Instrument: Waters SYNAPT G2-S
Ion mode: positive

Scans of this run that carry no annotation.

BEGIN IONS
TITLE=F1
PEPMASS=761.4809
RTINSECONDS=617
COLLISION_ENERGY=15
89.0594 14
133.0854 10
184.0725 24
346.6536 7
447.2583 11
507.8086 8
509.2966 7
577.3643 8
690.7493 8
695.2324 7
712.4448 10
714.6437 9
716.4363 8
729.6629 11
732.4718 14
735.3125 8
735.9434 10
744.0751 7
747.4737 8
750.0670 15
750.4750 9
755.4575 8
759.7754 10
761.4788 100
END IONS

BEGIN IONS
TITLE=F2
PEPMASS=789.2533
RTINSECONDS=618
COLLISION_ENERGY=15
89.0588 5
184.0723 9
723.4541 5
725.5567 5
753.0820 6
753.6811 4
756.3094 5
758.1263 7
759.2832 6
767.4846 5
770.7006 6
775.1546 5
775.4904 4
776.4916 7
777.2799 8
777.4715 4
777.8170 7
789.2534 100
END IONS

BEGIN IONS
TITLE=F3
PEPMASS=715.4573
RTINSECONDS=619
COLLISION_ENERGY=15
89.0595 54
387.2352 78
504.9113 67
542.1302 57
581.3616 53
624.0646 57
636.4102 61
641.6314 53
643.7311 48
645.3952 47
670.0771 51
684.9317 56
688.2509 66
692.5791 52
700.4467 49
703.0341 53
703.2346 53
703.6321 64
704.9345 73
713.9415 100
END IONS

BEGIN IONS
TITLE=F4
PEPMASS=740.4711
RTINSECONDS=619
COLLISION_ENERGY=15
89.0590 44
164.1144 43
279.9201 44
469.9481 50
547.3389 38
572.3374 49
580.5532 45
659.2155 45
689.9277 55
703.2374 40
703.4392 38
704.4135 44
706.2354 54
708.8876 45
712.0421 37
713.8596 35
715.7432 53
723.9462 69
724.1090 53
725.4319 44
726.9635 39
733.1776 54
738.4752 100
738.9614 39
740.4616 82
END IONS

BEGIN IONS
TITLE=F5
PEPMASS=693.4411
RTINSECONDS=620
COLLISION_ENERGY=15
345.1348 23
417.2416 23
432.2579 24
442.7733 25
443.5017 28
449.9521 27
471.2764 29
540.8392 28
573.6903 30
578.1226 23
579.8613 35
606.3944 29
631.6543 26
636.0706 25
637.3989 23
655.4230 27
659.6148 39
663.4169 22
666.1073 29
678.6412 23
679.4224 25
680.0586 23
680.4229 25
682.5838 35
683.0274 76
684.3781 44
685.2496 41
693.4324 100
END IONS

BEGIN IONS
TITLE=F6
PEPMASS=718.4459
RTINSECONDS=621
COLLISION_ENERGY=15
89.0604 14
133.0860 16
359.2066 13
417.2474 18
497.0467 15
534.8126 20
581.6049 12
661.4101 15
661.5555 12
663.2346 12
665.8151 14
668.0797 13
673.6199 11
685.6114 15
687.4290 20
688.3946 15
689.2308 12
692.6624 14
706.4456 15
706.6113 13
707.4514 19
709.2639 14
711.7717 30
718.4447 100
END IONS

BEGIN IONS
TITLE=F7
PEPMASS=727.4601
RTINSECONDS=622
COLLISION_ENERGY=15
89.0603 9
343.2038 9
447.2595 9
475.9567 10
520.0622 11
627.7726 8
665.4096 9
668.9259 9
669.1844 11
679.4247 12
679.9235 10
687.0909 11
694.2300 10
694.4286 11
694.6377 16
699.4282 9
700.3763 10
701.0024 13
701.7673 13
713.4394 12
714.7712 14
714.8555 16
715.0464 15
715.4360 14
719.8812 10
727.4574 100
END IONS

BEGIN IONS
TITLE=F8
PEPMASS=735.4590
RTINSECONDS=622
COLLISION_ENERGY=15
89.0598 27
133.0862 18
538.1664 16
551.8467 21
595.1624 14
622.7288 14
650.0695 17
661.6945 26
681.3941 15
686.8790 16
689.0112 15
694.4225 16
703.6515 16
709.2740 24
714.1526 17
718.9464 15
723.8494 19
724.0429 18
733.4714 27
733.7833 33
733.8034 29
735.4635 100
END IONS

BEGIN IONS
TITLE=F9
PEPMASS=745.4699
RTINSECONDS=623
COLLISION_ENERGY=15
89.0602 17
133.0867 24
328.2063 13
618.2515 21
686.5769 29
709.1960 24
711.7761 20
717.8591 12
721.9446 19
723.4581 13
724.9556 13
727.7155 14
730.7107 15
732.4601 16
732.6951 14
733.0223 13
733.0644 12
734.2881 12
734.4323 17
745.4695 100
END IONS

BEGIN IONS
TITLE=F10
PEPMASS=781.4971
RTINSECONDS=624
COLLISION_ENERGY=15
184.0725 66
604.1189 44
668.7176 32
680.1002 40
700.4460 33
715.2151 34
723.7919 33
727.4636 56
744.2620 48
745.0664 37
746.1956 50
750.4667 36
755.6451 54
755.8036 66
755.9777 59
760.2147 32
761.8818 34
763.2158 45
764.5869 35
765.0691 52
768.6674 37
768.8652 35
769.4606 37
770.1448 33
770.4975 35
770.8090 38
770.8735 53
770.9785 45
772.0305 37
773.8928 43
774.0054 39
779.4866 100
END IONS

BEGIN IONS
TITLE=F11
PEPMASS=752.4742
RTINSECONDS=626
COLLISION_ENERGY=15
431.2620 25
499.9806 28
569.3453 23
592.3655 30
603.8500 21
605.8799 25
676.0096 22
705.5776 23
706.4570 33
709.1785 24
723.4684 21
727.8262 38
730.8726 26
730.9775 22
731.4559 30
735.2039 34
735.8226 23
736.5898 23
738.4489 49
739.2609 47
739.4413 61
741.4623 43
741.8703 33
742.0566 22
743.2885 24
743.4468 24
743.5704 23
747.8898 27
750.7944 34
752.4782 100
END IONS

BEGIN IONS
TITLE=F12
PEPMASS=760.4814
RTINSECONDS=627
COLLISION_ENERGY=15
184.0736 11
462.2881 6
543.5997 5
609.4604 5
647.4016 5
694.4367 6
695.1021 5
697.6377 5
723.4509 5
723.8596 5
727.0837 6
727.2592 7
732.6548 8
735.2614 7
736.6254 5
740.6704 5
742.9836 7
744.0765 5
744.2581 11
744.4554 6
748.0614 6
748.2548 6
753.9446 6
758.8084 8
758.9755 5
760.4724 100
END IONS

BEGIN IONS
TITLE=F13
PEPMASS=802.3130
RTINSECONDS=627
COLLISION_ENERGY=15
89.0603 52
669.7510 46
684.9041 47
694.4324 50
702.6145 50
717.9569 46
732.8515 48
747.4407 87
755.4725 44
756.0472 52
760.1577 75
767.4896 52
768.0693 69
770.4624 45
770.6940 57
773.2917 46
785.8939 70
788.4852 57
788.6758 67
789.0912 83
790.4911 75
791.4888 47
792.3261 46
794.8246 58
800.7484 100
802.3062 100
END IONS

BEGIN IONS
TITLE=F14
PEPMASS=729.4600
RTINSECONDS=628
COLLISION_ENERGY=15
117.0913 7
133.0875 8
159.1382 7
533.3253 7
569.3412 7
621.0989 10
661.0698 6
665.4250 10
680.4807 7
688.5623 8
699.4307 6
700.0910 8
700.8079 7
703.4424 17
704.4470 7
711.4536 13
714.8442 6
715.4298 9
717.8546 7
718.2315 7
718.2783 8
718.9487 7
719.1131 20
720.8698 8
721.0031 8
721.3478 9
723.5123 7
727.3385 7
729.4523 100
END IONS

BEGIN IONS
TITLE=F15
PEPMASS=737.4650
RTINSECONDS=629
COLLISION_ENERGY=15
89.0595 92
213.1115 48
381.8879 46
536.9164 45
544.3306 46
618.3620 48
618.6355 66
668.2196 64
673.0929 48
686.0345 61
702.5189 52
706.0408 63
709.4405 59
714.7620 61
714.7908 43
717.8594 43
723.2032 52
723.8479 59
724.0620 52
724.6468 50
726.2865 45
726.4830 58
729.1140 100
730.3131 74
730.4588 52
730.9972 60
735.4564 62
735.4687 49
735.8738 47
737.4595 86
END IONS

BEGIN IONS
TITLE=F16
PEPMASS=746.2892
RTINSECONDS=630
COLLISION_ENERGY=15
133.0847 25
490.2997 21
621.8996 22
656.7386 24
677.2784 20
684.1013 25
687.4265 22
702.0994 23
714.8510 22
721.6215 21
734.7015 20
735.4510 27
735.5697 24
735.6500 26
735.6639 25
744.2551 39
744.4669 72
744.6628 100
746.2917 84
END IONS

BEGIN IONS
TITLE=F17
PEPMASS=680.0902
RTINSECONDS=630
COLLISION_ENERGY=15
89.0588 28
133.0845 17
193.1291 17
483.4130 19
547.3539 28
549.1474 20
574.4372 17
605.3875 25
627.7162 17
632.1988 29
647.8522 19
650.4213 24
651.0490 18
651.3988 17
657.1191 24
661.7299 21
664.0781 23
668.4189 34
668.6773 22
670.7216 19
670.9229 33
673.1949 19
673.7051 20
674.1331 21
680.0911 100
END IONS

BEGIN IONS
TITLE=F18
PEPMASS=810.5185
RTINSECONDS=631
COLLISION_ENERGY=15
89.0604 29
201.1327 29
494.9819 31
630.4751 38
702.9935 35
708.7759 42
715.2677 35
724.9462 34
753.9562 42
756.4521 28
762.3190 28
764.4904 30
772.5474 29
775.9839 29
780.0748 38
780.4825 31
780.9938 36
781.1196 32
784.6597 32
793.0083 29
793.2537 34
793.4933 54
796.9990 48
799.8991 100
799.9330 32
801.2330 33
801.3596 29
801.8403 28
802.1536 29
806.8359 28
808.9122 43
810.5175 93
END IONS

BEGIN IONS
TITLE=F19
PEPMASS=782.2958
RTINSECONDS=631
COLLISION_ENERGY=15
89.0603 4
184.0732 10
381.9070 5
593.1091 5
659.7495 4
690.1015 5
717.8593 4
718.4590 4
747.4527 5
750.6119 4
755.9455 4
757.4702 7
765.5748 4
766.4707 4
767.6749 5
767.8597 5
768.4933 5
768.6665 7
770.0450 4
770.1782 6
771.2640 6
773.1396 5
778.5941 5
782.2906 100
END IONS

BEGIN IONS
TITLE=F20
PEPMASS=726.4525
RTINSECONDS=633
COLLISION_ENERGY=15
89.0607 19
133.0863 14
445.2705 11
454.8661 11
461.2770 13
562.5516 11
568.0151 12
588.0159 10
632.3878 12
640.2404 10
649.4110 17
657.8957 10
672.9056 13
685.9913 26
686.6921 12
687.5704 13
689.7705 12
691.4722 11
697.0239 14
702.5922 13
704.6023 13
708.7143 10
709.6945 10
711.9094 15
712.0857 11
714.4594 22
715.4611 14
715.8712 11
716.7006 10
719.0076 14
726.4478 100
END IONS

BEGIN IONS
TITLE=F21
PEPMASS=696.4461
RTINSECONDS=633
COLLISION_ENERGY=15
89.0595 64
191.9420 49
252.9114 48
425.2552 70
460.2897 55
494.1960 46
540.3317 53
547.3439 50
557.7048 57
587.3744 73
599.8932 49
603.3650 51
635.8907 57
639.4130 52
648.3868 53
653.1979 50
665.4090 66
667.8350 84
668.2343 69
671.3644 71
674.3959 49
675.4176 65
679.4225 60
683.2305 51
684.5547 61
685.4243 68
685.8268 47
687.0912 61
687.4289 58
688.4248 58
694.9396 100
696.4433 61
END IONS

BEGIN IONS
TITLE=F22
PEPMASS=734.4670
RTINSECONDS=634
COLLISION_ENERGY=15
89.0594 24
103.0751 12
133.0852 16
411.2607 16
478.2867 11
529.8679 15
555.6274 11
580.9484 11
650.7451 13
665.4080 24
703.0222 12
703.0946 11
707.2068 12
709.7618 13
712.9396 12
713.9902 13
722.2756 13
723.8506 13
724.0446 12
724.2613 28
726.3342 12
731.4540 21
732.7387 24
734.4751 100
END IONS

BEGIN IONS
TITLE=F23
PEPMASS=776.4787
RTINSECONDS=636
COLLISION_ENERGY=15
133.0849 8
615.7717 7
697.9453 8
726.4634 7
731.4481 8
732.2892 8
738.6539 8
751.0244 8
757.1697 8
757.3099 15
760.2357 7
760.7111 8
764.2736 9
764.4791 13
764.8731 16
765.4786 10
766.1176 7
768.2574 8
774.5934 9
774.6761 7
774.9774 9
776.4673 30
776.4878 100
END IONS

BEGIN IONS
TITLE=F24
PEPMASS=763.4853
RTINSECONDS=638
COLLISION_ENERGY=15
89.0599 100
133.0853 52
637.3842 68
680.4133 60
694.8898 52
699.1253 56
709.0152 59
710.2339 54
721.2928 56
726.4513 65
727.6978 54
736.4562 81
736.7535 58
744.2235 60
745.2241 88
746.2507 55
746.6230 75
750.4579 66
752.8762 63
753.2981 62
760.4949 80
760.6881 53
761.9729 62
END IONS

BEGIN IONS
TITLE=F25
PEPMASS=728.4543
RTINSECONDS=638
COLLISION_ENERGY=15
426.8471 50
460.7711 41
504.0669 39
518.9795 43
541.8223 49
570.1003 49
572.6790 41
599.1077 40
603.3670 47
632.5731 41
675.5640 46
680.2167 70
683.2579 43
688.4375 66
693.2747 45
695.0128 43
697.4347 39
704.4368 46
709.9293 41
714.5897 48
714.8409 55
715.4548 40
716.1971 47
718.0534 51
719.0601 40
726.6636 50
726.8110 54
726.8509 46
726.9117 42
728.4436 100
END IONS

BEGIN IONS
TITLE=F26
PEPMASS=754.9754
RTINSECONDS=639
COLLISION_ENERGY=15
89.0603 41
125.0001 34
184.0701 48
184.0750 100
373.2131 32
398.0020 31
401.2481 32
418.3397 40
450.0189 31
557.6772 38
587.1057 30
593.3691 31
630.0948 30
651.2838 31
658.4029 43
658.4140 39
661.6130 36
684.4153 32
710.0865 30
721.2477 32
722.2693 35
724.0526 30
734.3442 36
735.2169 31
738.9660 44
739.4635 38
742.2494 32
743.9561 34
746.2917 36
746.3594 33
753.4634 31
END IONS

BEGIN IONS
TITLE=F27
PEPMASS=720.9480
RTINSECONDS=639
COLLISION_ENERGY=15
89.0584 55
417.2455 49
499.9813 60
539.3326 63
552.2657 56
600.7769 86
613.1153 49
613.3975 43
632.6111 58
663.2393 75
665.4214 43
666.2366 44
671.3302 46
676.8193 42
682.8222 45
689.2404 47
695.0161 61
697.2687 43
703.2502 48
706.8104 50
709.0455 74
709.4338 49
711.4315 88
711.7765 47
713.4335 45
717.5396 44
718.1443 61
720.9543 100
END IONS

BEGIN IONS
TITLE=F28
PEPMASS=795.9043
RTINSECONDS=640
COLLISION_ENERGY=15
83.0881 43
89.0591 65
504.8933 72
636.2922 43
665.8918 50
682.4449 57
685.4230 43
694.7656 56
696.4007 56
713.0070 57
728.4490 63
739.1243 83
756.2307 57
763.7349 54
766.4006 59
770.0003 61
770.2955 59
770.7980 52
782.4848 47
782.5057 54
782.8794 64
784.8916 90
785.1129 43
785.3124 58
785.4810 100
785.5047 70
787.4783 46
793.8945 45
794.3477 47
END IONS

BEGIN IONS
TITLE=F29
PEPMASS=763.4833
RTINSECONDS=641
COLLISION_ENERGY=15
559.9351 7
661.5387 7
682.8292 9
714.0074 7
724.1254 8
729.2584 7
729.4538 8
737.2936 7
738.2868 7
743.0034 7
743.5276 7
748.7452 12
750.7245 7
750.8615 9
750.9711 7
751.4752 11
751.6429 8
752.1343 10
753.2899 11
753.4551 7
754.1356 9
755.4594 11
758.1702 8
759.4949 8
761.8818 7
761.9830 13
763.4791 100
END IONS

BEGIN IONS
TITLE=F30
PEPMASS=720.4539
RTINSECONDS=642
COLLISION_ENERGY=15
418.0564 42
479.3032 36
490.3051 34
497.3033 43
526.3301 50
571.3515 35
600.9749 42
621.3743 58
630.7244 43
630.8240 41
644.4129 37
669.2818 54
671.8456 44
677.1604 45
692.6033 36
694.4135 44
700.4865 35
703.4452 36
706.0389 34
709.0502 35
709.7139 57
712.1130 37
715.4429 36
717.8663 47
718.8855 60
720.4554 100
END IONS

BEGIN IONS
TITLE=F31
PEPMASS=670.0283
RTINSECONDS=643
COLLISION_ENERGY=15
169.1160 68
191.1283 62
213.1057 62
387.2338 68
388.2430 100
464.2819 56
472.2876 56
493.8152 74
520.3645 69
529.8167 91
533.3322 72
549.6133 90
557.6824 56
568.0698 61
570.3391 65
584.8565 70
594.8650 73
600.1946 62
603.5603 79
614.3789 97
617.1398 82
621.1312 96
626.1102 70
630.5901 68
633.9808 56
641.3873 77
642.2017 67
643.4905 91
643.6577 74
650.8983 71
655.7416 98
656.3881 56
656.6191 86
657.1976 86
660.5692 70
662.4186 94
END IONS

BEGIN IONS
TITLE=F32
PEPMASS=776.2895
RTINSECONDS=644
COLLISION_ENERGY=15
89.0613 6
542.1293 6
636.7574 7
693.7809 6
695.2609 6
706.8212 6
709.4572 6
726.4509 8
732.5857 8
744.9664 6
750.9523 6
758.2734 7
759.7297 8
761.1436 7
762.0740 7
764.6769 10
766.1346 16
774.6519 9
774.7316 8
776.2872 100
776.3007 40
END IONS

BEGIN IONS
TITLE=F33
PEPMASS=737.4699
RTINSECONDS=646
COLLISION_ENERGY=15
89.0597 9
177.1103 13
459.2932 10
466.8839 29
494.0973 14
504.3094 10
540.8467 14
548.8412 10
584.2013 14
621.6384 10
651.4061 11
651.7271 15
653.8162 10
682.2791 17
690.8033 10
694.4139 10
697.7765 12
703.2390 12
703.6117 10
705.7082 14
714.6134 19
714.7734 10
718.1057 14
720.6564 10
721.7017 12
724.1860 10
724.4594 14
726.4506 19
726.6604 14
727.1080 10
727.6550 14
728.7653 16
728.8712 11
729.4662 10
737.4716 100
END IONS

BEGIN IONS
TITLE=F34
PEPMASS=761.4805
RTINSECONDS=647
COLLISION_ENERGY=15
89.0594 30
184.0741 90
395.2540 31
445.7856 27
514.6522 26
526.3345 28
569.8661 29
571.3571 35
674.1807 27
677.6035 32
682.7670 27
705.1055 28
716.5947 30
720.6985 27
729.2634 34
729.4847 26
730.4515 26
735.7299 27
747.0629 30
747.0806 37
747.4712 65
748.0800 26
749.2964 30
751.5272 36
759.7353 72
761.4843 100
END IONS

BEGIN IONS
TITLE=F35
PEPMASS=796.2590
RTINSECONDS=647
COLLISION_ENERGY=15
353.8827 11
621.8774 9
722.6562 14
729.8706 17
734.4722 11
737.4474 14
752.7151 11
754.4622 11
761.6289 11
764.4805 18
765.4820 12
767.9591 11
768.0419 11
772.3486 12
773.8998 15
782.4852 23
785.4926 12
787.9697 14
794.3824 11
794.4875 18
794.5309 17
794.6606 17
794.6776 20
794.6893 11
794.7573 12
796.2573 100
END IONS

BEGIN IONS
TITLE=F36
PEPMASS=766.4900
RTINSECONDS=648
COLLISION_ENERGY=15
133.0861 74
151.0820 51
499.7948 73
577.8602 63
610.3807 51
627.3778 55
658.6512 76
662.3008 50
675.6586 62
678.9224 58
686.0320 74
695.0909 77
709.0563 56
712.2609 71
726.4640 65
726.7249 51
732.8461 98
735.8551 50
738.1195 54
738.2728 78
738.8633 79
745.7111 54
748.7282 87
748.9788 67
753.4883 67
755.4778 77
760.3026 88
766.4858 100
END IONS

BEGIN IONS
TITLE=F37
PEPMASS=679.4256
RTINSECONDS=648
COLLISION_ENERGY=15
359.2264 19
413.0109 18
424.0101 10
432.2683 11
436.5143 19
445.2708 11
490.2914 11
496.0909 14
519.3334 17
522.8181 15
571.7015 11
583.7559 12
602.3799 13
613.1525 26
617.2079 11
623.6959 10
636.3863 15
636.4011 14
638.3673 11
648.0471 12
650.2098 20
650.4058 17
650.9015 15
651.1962 13
657.4166 12
658.0949 13
667.6943 11
668.8278 12
670.2452 11
671.3904 12
671.9812 21
674.2095 11
674.9096 28
676.9401 12
679.4183 100
679.4302 40
END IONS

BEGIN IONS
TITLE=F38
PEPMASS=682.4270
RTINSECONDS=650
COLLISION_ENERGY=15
89.0597 15
171.1198 11
417.2454 12
420.9305 11
432.2617 12
446.0678 12
470.0761 12
490.9493 11
509.5279 13
516.1306 13
527.9921 12
533.3325 12
581.3837 12
587.8406 11
625.3806 25
627.2158 11
636.2371 11
652.2050 15
657.4016 17
662.0424 15
663.5558 20
664.6809 15
667.4066 12
667.7115 13
671.0094 14
671.0848 22
672.1542 21
672.4127 19
674.4034 10
676.6728 10
676.9147 11
677.6599 19
677.9158 18
682.4288 100
END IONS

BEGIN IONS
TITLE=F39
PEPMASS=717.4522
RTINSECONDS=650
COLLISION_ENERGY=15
372.2344 18
441.2713 20
462.2799 19
518.2473 17
548.8468 30
558.3368 17
583.9542 23
611.3777 20
628.9014 18
672.7473 18
676.4205 21
679.4132 18
685.9285 18
689.4302 23
692.0096 20
692.7511 19
694.0980 17
695.0120 24
695.9187 22
699.0584 24
700.1096 20
700.9496 19
703.4566 23
707.0003 18
707.2694 18
709.7664 22
714.1085 22
717.4573 100
END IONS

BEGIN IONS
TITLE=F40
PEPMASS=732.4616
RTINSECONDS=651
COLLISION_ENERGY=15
357.2267 13
359.2065 12
420.5051 13
427.5160 15
428.2570 14
445.9420 12
599.1384 18
608.8922 14
619.5692 14
635.3855 17
651.7242 18
679.6639 20
689.9354 13
700.0474 18
700.6487 23
701.7561 14
702.2766 15
704.4463 13
706.5444 14
707.1212 13
707.7120 13
711.4268 13
711.4405 14
712.6145 13
716.7391 19
719.2365 12
720.2509 14
720.8549 20
721.7709 27
724.0038 18
724.1153 28
724.6077 15
732.4650 100
END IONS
